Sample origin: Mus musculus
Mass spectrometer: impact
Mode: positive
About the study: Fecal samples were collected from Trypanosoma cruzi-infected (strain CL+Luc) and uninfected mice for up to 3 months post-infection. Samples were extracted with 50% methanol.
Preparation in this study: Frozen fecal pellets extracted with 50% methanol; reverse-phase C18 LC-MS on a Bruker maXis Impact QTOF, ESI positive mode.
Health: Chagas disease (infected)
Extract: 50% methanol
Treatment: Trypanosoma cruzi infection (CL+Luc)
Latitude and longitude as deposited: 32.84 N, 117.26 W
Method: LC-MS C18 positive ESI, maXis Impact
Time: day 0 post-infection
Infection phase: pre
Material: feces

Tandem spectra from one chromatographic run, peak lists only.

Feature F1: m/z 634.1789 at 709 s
634.178:999 226.955:255 631.404:150 158.972:147 632.419:91 90.982:60 630.935:39 554.379:34 504.338:33 438.290:33 380.244:32 460.301:32 554.870:31 421.276:30 227.962:30 468.298:29 409.272:29 533.360:28 583.384:28 117.097:27 563.381:27 612.407:27 433.280:26 606.400:25 446.290:25 562.375:25 377.210:25 605.401:24

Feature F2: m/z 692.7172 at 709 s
692.716:999 689.458:139 525.356:112 389.251:112 438.287:101 583.396:100 226.956:97 409.273:87 467.312:85 689.201:80 496.332:79 429.286:78 525.860:76 157.109:75 447.304:75 554.373:71 689.713:70 554.881:69 438.789:64 612.919:64 679.458:64 680.464:63 505.342:61 621.429:61 641.937:58 409.774:56 415.939:55 612.420:55

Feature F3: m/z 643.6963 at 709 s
640.413:999 640.916:846 641.420:394 467.816:207 525.358:187 432.277:186 438.293:173 496.327:168 554.373:143 641.921:143 525.850:133 375.235:127 117.099:116 431.282:116 158.967:111 583.894:110 402.267:106 583.394:106 617.399:106 570.373:104 576.894:99 374.237:95 402.763:93 417.271:93 177.121:91 628.915:90 489.331:87 226.952:86

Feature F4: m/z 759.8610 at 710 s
759.857:999 756.497:68 467.314:60 117.097:52 525.854:48 756.997:48 447.295:47 438.289:46 409.268:46 431.284:45 679.463:43 518.345:42 547.373:41 496.331:40 467.814:39 380.248:39 740.509:38 757.516:36 489.324:35 505.334:34 723.486:33 226.957:32 402.263:31 740.176:30 563.384:30 87.052:29 489.825:29 389.252:29

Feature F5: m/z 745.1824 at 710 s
745.181:999 725.500:454 725.834:420 726.167:263 726.505:121 467.311:112 409.270:109 496.333:92 737.507:91 621.420:79 525.353:72 117.097:71 447.292:68 743.005:67 87.052:64 583.398:63 389.257:60 438.289:59 438.792:58 741.508:57 679.463:55 186.129:54 554.375:54 743.514:51 738.510:49 505.334:48 467.813:46 563.374:43

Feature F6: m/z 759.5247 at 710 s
759.523:999 489.327:90 757.000:84 431.285:74 756.503:74 117.097:72 460.304:71 409.271:68 547.365:66 438.290:63 373.241:62 467.313:59 679.458:56 175.139:52 757.513:50 402.262:49 518.344:49 496.329:49 518.849:46 389.253:45 491.323:43 447.297:43 186.130:43 433.280:41 496.832:41 554.377:40 371.244:39 431.785:39

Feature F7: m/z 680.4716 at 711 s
677.410:999 678.455:649 678.200:450 680.466:406 677.954:370 677.468:258 676.962:243 555.371:224 677.219:202 677.719:195 678.701:166 133.092:158 678.957:147 409.267:120 157.128:115 613.906:113 497.832:108 540.361:102 570.362:102 424.274:99 504.832:99 117.094:98 175.137:96 519.349:96 562.370:94 467.307:93 389.258:89 497.322:89

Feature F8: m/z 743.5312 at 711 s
740.511:999 740.845:712 740.178:705 725.837:417 725.498:416 741.183:323 726.170:214 117.097:146 741.516:143 737.510:138 175.138:132 525.352:130 505.337:122 438.292:121 496.330:121 447.294:110 679.460:108 467.311:103 740.245:100 409.270:98 87.052:97 389.251:97 186.128:94 621.420:93 583.395:90 438.789:90 563.378:86 554.377:68

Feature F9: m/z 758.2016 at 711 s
467.315:999 756.493:979 547.367:861 431.280:812 117.097:810 489.322:810 447.295:693 175.139:664 525.856:660 679.463:655 438.293:621 233.179:616 186.131:609 723.485:606 489.826:594 755.188:579 518.848:560 505.336:553 460.810:548 621.420:543 438.789:538 496.332:531 737.503:495 525.356:494 215.151:471 433.282:460 755.524:460 402.263:456

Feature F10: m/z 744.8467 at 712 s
744.846:999 725.834:263 725.501:222 726.167:125 438.291:116 496.331:104 467.312:99 554.376:84 737.501:80 447.295:79 409.269:73 389.252:73 621.418:72 380.252:71 726.502:69 467.816:67 505.336:65 679.461:63 563.377:61 117.097:60 525.352:58 741.180:57 438.792:49 351.228:47 743.255:44 738.504:44 99.087:43 741.510:41

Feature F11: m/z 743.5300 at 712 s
740.508:999 740.175:642 740.841:566 725.835:460 725.497:444 741.179:279 737.501:250 447.296:248 467.308:225 438.294:216 679.457:198 389.251:178 380.250:177 621.419:177 175.138:177 726.168:177 525.351:172 409.270:166 87.052:162 741.514:160 505.335:153 117.097:152 496.334:134 554.378:134 563.378:131 409.772:122 313.204:109 726.504:106

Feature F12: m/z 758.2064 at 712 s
756.497:999 460.307:852 431.285:770 489.327:758 438.291:709 496.336:692 433.278:677 117.097:674 447.294:634 737.507:634 467.313:591 607.406:578 233.177:569 409.270:519 723.482:516 402.262:498 518.346:497 491.321:487 380.250:476 313.201:456 665.442:444 679.457:442 389.253:430 489.827:416 175.139:409 505.338:400 554.372:396 373.242:382

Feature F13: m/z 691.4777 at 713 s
691.469:999 689.451:985 438.288:844 409.268:653 467.308:601 496.336:589 117.097:551 689.213:507 380.251:498 447.295:492 583.898:469 670.454:457 175.137:433 525.858:433 108.092:396 670.956:389 583.391:382 410.267:380 496.832:378 226.957:376 460.302:376 505.334:369 554.383:366 563.376:366 525.349:339 679.464:327 409.774:321 216.927:318

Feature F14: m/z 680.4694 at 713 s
677.409:999 678.417:353 678.457:320 680.467:241 677.218:195 678.212:177 226.958:176 117.097:168 504.328:147 677.958:143 424.275:140 133.092:116 676.974:112 438.291:109 496.331:108 467.312:105 612.418:99 678.956:99 497.333:97 631.403:93 115.082:91 475.318:90 613.410:88 431.281:88 461.292:86 666.212:86 664.442:85 667.420:85

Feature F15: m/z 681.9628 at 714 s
681.960:999 679.417:89 497.322:79 679.470:77 117.097:76 678.430:62 468.300:60 461.297:59 519.338:57 446.285:57 417.265:56 570.377:55 374.228:55 454.290:55 432.278:51 226.958:49 670.459:49 419.264:48 87.051:48 460.298:45 678.707:44 447.298:44 606.908:43 584.391:42 533.349:41 637.415:41

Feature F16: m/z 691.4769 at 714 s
691.469:999 689.449:943 467.311:806 525.355:602 438.293:542 447.293:482 409.772:481 670.954:452 583.391:439 612.416:405 216.930:388 621.424:383 496.334:376 641.940:374 612.913:367 438.790:358 175.140:356 409.268:356 380.247:352 415.944:331 554.381:329 467.813:322 226.956:320 496.836:307 555.367:307 641.435:302 642.440:300 453.296:294

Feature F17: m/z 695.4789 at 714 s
692.716:999 692.966:879 692.464:802 695.480:621 693.216:514 693.471:317 693.722:145 583.394:106 554.370:104 525.357:99 496.334:92 681.709:89 692.227:86 438.290:84 691.980:74 409.272:73 681.465:73 226.955:72 693.971:68 681.955:67 496.831:59 525.853:58 612.407:58 691.728:56 117.096:55 438.794:52 467.322:51 447.294:51

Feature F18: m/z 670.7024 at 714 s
670.701:999 667.202:252 667.451:157 667.699:116 475.304:66 569.383:56 424.274:56 533.353:56 410.262:54 388.243:52 562.375:50 620.408:50 656.194:49 226.956:49 468.801:49 667.114:46 504.330:45 540.356:44 417.265:44 526.342:44 667.783:42 337.213:40 117.097:39 99.087:38 439.282:38 656.451:38 482.310:38

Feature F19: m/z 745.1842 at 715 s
745.184:999 467.314:90 409.271:82 496.335:82 438.293:79 737.503:74 679.463:68 447.299:66 525.356:65 621.423:61 389.253:59 725.499:58 563.380:52 554.376:49 725.838:46 505.339:43 380.251:42 726.176:38 467.814:38 525.858:36 117.098:34 175.139:34 351.227:33 409.772:32 496.837:30 738.514:30 438.792:29 554.878:28

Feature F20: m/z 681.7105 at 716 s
681.713:999 678.429:73 467.314:59 679.460:58 496.336:55 554.374:54 583.398:52 505.334:49 679.410:45 518.349:45 497.330:43 117.099:42 419.263:42 678.214:41 555.372:40 409.277:39 577.384:38 380.248:37 405.246:37 482.324:36 670.466:36 512.330:34 641.439:33 438.289:32 518.846:31 81.039:31 417.264:31 425.272:31

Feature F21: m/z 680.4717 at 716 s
677.418:999 678.414:453 680.464:307 677.958:281 677.219:199 117.099:179 676.969:156 496.339:152 678.209:151 468.311:143 454.289:130 438.800:129 175.138:123 446.287:123 380.255:119 435.257:119 677.706:118 482.324:117 389.251:116 606.396:114 133.094:113 554.879:113 87.052:111 678.706:109 660.201:106 591.389:105 409.273:103 496.835:103

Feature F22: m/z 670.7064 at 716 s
670.706:999 667.198:115 667.450:111 667.703:75 446.286:59 562.887:57 667.773:53 511.341:51 226.959:50 158.973:50 417.274:47 656.944:46 497.320:46 562.374:46 584.384:44 157.126:41 655.942:41 526.345:41 419.273:40 432.275:40 424.276:38 482.315:38 504.326:37 591.896:37 447.299:36 656.448:35 642.429:35 117.095:34

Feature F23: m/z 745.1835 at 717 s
745.183:999 467.315:91 496.333:89 438.291:83 447.296:75 554.376:64 409.269:63 525.355:62 737.509:60 389.255:60 380.249:59 679.462:55 621.423:55 467.813:48 505.336:48 563.378:47 117.097:45 496.836:44 409.770:40 438.793:40 175.138:37 351.228:37 525.857:36 583.401:31 313.203:30 157.109:28 725.504:28 215.151:27

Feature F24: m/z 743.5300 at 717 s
467.313:999 409.270:896 496.335:820 447.296:757 737.502:735 438.292:729 117.097:703 525.352:663 496.835:579 505.336:568 563.383:562 380.250:547 389.254:536 740.504:522 679.462:521 175.138:487 621.420:469 554.372:450 467.812:399 438.793:388 740.248:354 233.180:345 525.856:340 554.878:338 186.131:324 351.230:318 725.500:309 583.400:308

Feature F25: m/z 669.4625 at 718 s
666.463:999 666.209:694 226.957:624 665.955:602 666.956:427 666.713:404 667.449:381 667.208:313 158.968:261 667.109:223 666.779:143 497.326:121 439.282:103 667.705:99 402.262:99 453.301:98 519.330:95 533.354:95 533.847:93 482.316:89 491.328:89 511.841:89 117.097:85 504.336:84 667.786:84 445.294:79 403.250:75 598.909:75

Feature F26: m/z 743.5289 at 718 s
467.312:999 496.332:926 438.289:880 447.294:803 409.267:794 505.336:740 737.501:737 679.460:725 380.249:674 525.352:671 117.097:574 621.414:541 554.372:519 389.253:517 563.373:490 467.815:486 175.138:485 740.503:450 496.833:439 583.394:410 438.793:384 233.179:329 99.086:311 409.771:304 371.242:301 738.502:300 740.247:299 525.855:295

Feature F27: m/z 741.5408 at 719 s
467.311:999 438.289:888 496.331:834 447.294:715 737.502:665 525.352:651 380.248:610 409.270:598 679.461:550 621.421:526 505.333:518 467.811:500 117.097:474 563.377:470 389.253:468 496.833:449 554.372:421 175.138:403 525.855:370 438.791:368 409.769:363 583.395:343 738.504:315 371.244:297 186.129:287 554.876:265 739.996:257 739.507:256

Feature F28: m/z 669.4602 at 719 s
666.209:999 666.459:962 665.955:608 226.954:493 666.965:280 666.707:259 667.201:226 667.451:209 667.108:203 158.969:200 87.051:120 402.261:115 447.291:115 410.266:110 666.777:108 117.098:104 439.280:101 584.881:100 621.417:97 667.694:96 525.351:93 518.348:92 555.377:90 563.372:90 177.117:88 489.313:88 664.438:88 431.282:84

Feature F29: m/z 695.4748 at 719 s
692.715:999 692.963:784 692.464:747 695.475:730 693.217:461 693.454:201 438.291:117 467.312:114 693.711:109 226.955:108 681.712:101 641.438:89 681.450:80 409.266:80 583.390:77 612.414:76 691.978:75 496.334:75 554.373:67 693.972:66 525.349:63 554.876:63 692.226:62 692.403:60 681.958:59 158.968:59 613.425:57 583.892:57

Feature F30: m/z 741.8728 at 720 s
496.331:999 467.310:985 438.289:980 447.293:851 409.267:847 525.351:749 679.457:746 737.500:724 380.248:694 467.812:635 505.337:633 554.373:616 621.420:594 389.253:568 117.097:559 496.834:512 583.392:490 563.376:484 175.138:442 525.854:439 409.772:423 738.505:358 438.792:353 351.229:351 186.128:313 740.243:304 157.128:297 554.875:290

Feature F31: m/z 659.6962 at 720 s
659.693:999 656.189:168 656.442:100 504.331:85 216.926:79 591.406:76 226.954:71 424.277:67 158.971:65 656.692:62 366.238:59 525.355:58 562.371:55 380.251:55 467.316:52 656.952:52 431.280:50 117.098:49 186.131:49 453.300:48 583.391:48 584.386:48 438.296:48 526.345:47 468.305:46 533.339:46 388.241:45 598.398:45

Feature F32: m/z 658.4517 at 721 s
656.184:999 655.935:931 656.445:619 656.944:434 467.311:378 226.953:365 540.362:355 656.690:335 216.930:333 395.258:315 591.393:308 175.139:290 158.969:247 439.281:243 475.305:232 583.397:232 424.271:229 432.275:223 526.340:221 446.285:216 366.233:211 482.316:211 438.290:203 388.245:200 453.303:194 490.316:193 525.856:191 599.401:189

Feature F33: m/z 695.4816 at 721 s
692.715:999 695.479:796 692.963:791 692.465:758 693.218:446 693.459:192 692.229:177 525.354:156 409.272:134 554.370:123 496.329:111 681.460:108 681.956:108 612.413:106 467.816:104 681.711:100 467.309:100 226.956:99 447.295:96 612.912:88 691.982:87 693.965:87 380.245:86 693.714:83 525.855:81 679.458:81 583.398:77 371.242:74

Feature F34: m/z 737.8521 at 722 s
438.290:999 447.294:945 467.311:856 496.331:827 409.269:722 621.416:713 505.332:690 563.377:684 117.097:627 679.456:616 175.138:558 525.350:535 554.369:487 389.251:485 186.129:468 380.248:442 157.126:400 735.453:397 233.178:391 115.081:378 99.087:365 467.813:350 331.212:316 313.203:312 226.952:306 612.413:305 409.779:299 438.789:291

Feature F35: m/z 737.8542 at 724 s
496.331:999 467.310:918 447.294:858 438.290:797 117.097:787 679.460:787 563.377:783 505.333:777 409.268:775 525.353:693 389.252:670 175.138:662 621.419:618 380.248:541 554.371:519 233.178:435 583.395:423 735.467:414 186.129:388 157.127:372 467.813:338 115.081:317 351.229:311 313.204:287 215.150:283 99.087:279 409.774:260 680.464:253

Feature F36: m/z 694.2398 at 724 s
692.714:999 692.460:786 691.722:549 691.469:506 691.971:425 692.228:236 496.330:231 467.314:212 525.355:209 409.272:183 681.448:173 583.398:172 690.799:159 554.371:158 612.917:155 226.955:155 175.138:152 158.970:150 438.794:146 438.293:137 505.334:129 679.456:127 447.297:125 380.252:120 641.436:116 526.348:111 583.899:111 525.857:108

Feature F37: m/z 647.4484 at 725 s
645.439:999 645.184:775 644.930:772 645.689:711 117.096:539 431.286:506 467.310:408 504.317:392 460.295:386 447.295:380 525.850:359 395.250:328 158.968:300 491.324:291 419.262:261 133.092:257 610.381:257 409.775:254 144.079:245 333.196:233

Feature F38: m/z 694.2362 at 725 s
692.714:999 692.466:722 691.725:504 691.976:397 692.224:341 691.474:330 438.288:222 525.356:219 467.311:218 409.267:212 583.392:195 496.331:193 226.955:186 681.712:154 641.438:136 583.898:136 216.928:128 679.470:123 621.419:122 690.469:120 117.096:118 447.297:114 158.967:111 389.252:110 554.872:109 554.370:106 468.311:105 555.377:104

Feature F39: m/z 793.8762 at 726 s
793.878:999 745.176:164 744.847:112 745.513:88 482.313:73 496.334:57 438.286:56 453.298:55 424.273:53 482.820:48 467.313:47 745.849:47 395.252:44 477.305:43 511.336:40 117.097:39 226.953:39 709.472:39 525.353:39 157.126:38 409.771:37 563.383:37 447.291:35 569.884:35 598.907:34 215.147:34 419.262:33 99.087:33

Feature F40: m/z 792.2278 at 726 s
117.097:999 745.177:724 424.275:635 744.851:604 745.511:495 175.138:473 409.271:473 511.334:468 453.292:465 540.350:461 419.263:459 380.246:441 482.316:427 525.352:420 438.291:418 621.418:418 453.790:404 115.081:384 447.292:379 496.338:373 233.178:368 737.500:355 467.314:339 563.376:339 788.869:332 226.955:326 505.338:326 431.284:321

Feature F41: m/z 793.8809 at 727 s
793.879:999 745.182:128 744.850:92 117.097:70 438.288:60 745.514:59 453.292:53 186.127:51 482.317:45 409.267:45 395.252:44 467.312:43 389.261:38 419.266:37 745.851:37 511.346:36 709.474:36 438.798:36 737.501:35 175.138:34 482.809:34 651.426:33 99.088:33 505.343:33 157.127:33 447.290:32 424.271:32 679.454:31

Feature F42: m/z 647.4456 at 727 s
645.437:999 645.184:850 644.939:631 402.264:464 525.849:433 158.972:430 438.291:383 87.051:360 521.338:332 609.378:324 540.367:315 409.286:307 576.383:307 380.256:304 482.314:298 641.432:290 489.326:284 518.344:281 511.338:267 569.378:267 175.139:262 179.121:262 645.680:253 541.355:248 645.134:242 534.360:236

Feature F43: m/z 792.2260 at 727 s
745.182:999 467.315:837 99.086:768 737.498:733 117.097:707 424.276:705 175.139:694 767.516:677 745.509:673 651.433:603 389.254:562 115.081:560 540.357:554 438.291:547 477.306:523 482.317:521 419.262:506 366.235:491 496.340:471 409.268:463 447.293:459 744.843:450 563.374:443 380.248:424 186.129:420 679.463:417 366.733:411 424.775:400

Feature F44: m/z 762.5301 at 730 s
759.860:999 759.524:757 760.190:731 760.526:335 744.847:256 745.184:206 760.861:147 745.514:124 117.099:59 438.291:56 745.846:49 380.250:48 621.414:43 148.011:42 737.502:42 563.371:41 409.275:39 87.051:37 99.088:37 447.297:36 761.024:36 525.364:35 468.312:35 554.375:34 679.459:34 496.334:33 448.302:32 759.746:32

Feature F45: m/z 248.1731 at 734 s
124.093:999 148.092:209 125.096:124 165.119:100 107.068:96 189.119:42 149.095:24

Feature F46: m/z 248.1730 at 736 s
124.093:999 148.093:297 107.068:137 125.095:103 149.094:93 165.119:90 83.069:52 166.121:33
